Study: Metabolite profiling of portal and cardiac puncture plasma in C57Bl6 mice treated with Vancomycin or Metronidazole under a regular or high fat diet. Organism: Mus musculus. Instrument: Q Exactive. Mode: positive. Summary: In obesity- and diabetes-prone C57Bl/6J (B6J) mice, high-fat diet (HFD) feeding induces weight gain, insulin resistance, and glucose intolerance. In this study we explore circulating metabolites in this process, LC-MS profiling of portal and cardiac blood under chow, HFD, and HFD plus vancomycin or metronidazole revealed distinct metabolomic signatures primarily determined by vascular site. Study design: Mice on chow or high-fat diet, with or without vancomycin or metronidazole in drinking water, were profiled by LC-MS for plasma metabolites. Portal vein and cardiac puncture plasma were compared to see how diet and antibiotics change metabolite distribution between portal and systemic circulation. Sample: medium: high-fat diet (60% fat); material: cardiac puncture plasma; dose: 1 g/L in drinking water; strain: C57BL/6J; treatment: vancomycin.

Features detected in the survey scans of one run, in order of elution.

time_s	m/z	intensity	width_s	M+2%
21	140.999	2.0e6	2	-
21	197.200	2.5e6	2	-
21	104.106	2.3e5	2	-
21	188.211	2.1e5	2	-
21	171.184	1.6e6	2	-
21	141.138	1.3e6	2	-
21	199.216	1.2e6	2	-
21	242.257	1.1e6	2	-
21	240.241	1.0e6	2	-
21	117.138	7.6e5	3	-
21	118.122	7.0e5	2	-
21	111.091	6.8e5	2	-
21	212.211	4.2e5	3	-
21	130.158	4.0e5	2	-
21	186.195	3.7e5	3	-
21	157.169	3.6e5	2	-
21	118.064	3.6e5	5	-
21	216.242	3.5e5	2	-
21	184.180	3.4e5	2	-
21	87.091	3.3e5	2	-
21	88.075	3.2e5	3	-
21	116.106	3.0e5	5	-
21	212.073	3.0e5	3	-
21	101.119	2.8e5	3	-
21	187.216	2.6e5	2	-
21	156.149	2.4e5	3	-
21	146.153	2.4e5	2	-
21	187.179	2.3e5	3	-
21	244.273	2.1e5	1	-
21	90.091	2.1e5	2	-
22	144.137	1.4e6	4	-
22	328.230	1.9e5	5	-
22	284.204	5.9e5	6	-
23	240.179	1.2e6	12	-
24	196.153	6.2e5	25	-
24	186.980	2.4e5	64	-
25	135.101	3.8e5	9	-
25	146.979	2.3e5	37	-
25	163.132	9.4e5	5	-
27	100.075	2.3e5	9	-
27	296.043	6.3e5	17	-
27	184.984	6.0e5	65	-
28	79.021	6.6e5	2	-
28	163.132	9.2e5	8	-
28	114.091	2.4e5	18	-
29	100.111	4.1e5	3	-
33	171.148	5.6e5	6	-
34	83.060	1.9e5	33	-
34	102.127	2.7e6	4	-
34	79.021	8.1e5	2	-
34	163.132	8.6e5	5	-
36	100.075	2.2e5	17	-
36	86.096	2.3e5	8	-
38	111.020	2.5e5	59	-
38	171.148	5.3e5	3	-
40	74.096	2.9e6	3	-
40	114.091	2.3e5	4	-
41	163.132	8.2e5	4	-
41	171.148	5.5e5	5	-
42	130.060	4.0e5	15	-
43	79.021	8.5e5	9	-
44	130.060	3.8e5	2	-
45	163.132	8.1e5	3	-
45	171.148	5.5e5	4	-
48	163.132	7.9e5	1	-
48	130.060	4.5e5	3	-
48	100.075	2.1e5	1	-
49	79.021	9.4e5	7	-
49	163.132	8.5e5	2	-
49	114.091	2.4e5	7	-
49	171.148	5.6e5	2	-
50	130.060	4.5e5	2	-
51	173.077	3.3e5	13	-
52	79.021	8.8e5	7	-
52	100.075	2.2e5	4	-
52	171.148	5.5e5	4	-
52	130.060	5.0e5	3	-
55	173.077	3.6e5	11	-
55	171.148	5.5e5	1	-
56	102.127	2.5e5	3	-
56	223.987	4.2e5	55	-
57	114.091	2.3e5	3	-
58	114.091	2.2e5	2	-
58	130.060	5.3e5	5	-
58	79.021	8.2e5	5	-
59	163.132	8.6e5	9	-
59	194.065	5.1e5	7	-
59	177.038	6.8e5	6	-
60	266.031	3.0e5	6	-
61	163.132	8.1e5	3	-
61	234.005	2.0e5	6	-
61	136.039	2.2e5	7	-
61	212.148	2.1e5	70	-
62	154.049	5.1e5	7	-
63	211.111	3.3e5	6	-
63	163.132	8.1e5	12	-
64	250.036	4.5e5	7	4
64	100.075	2.2e5	24	-
65	171.148	5.8e5	8	-
65	151.096	2.0e6	50	-
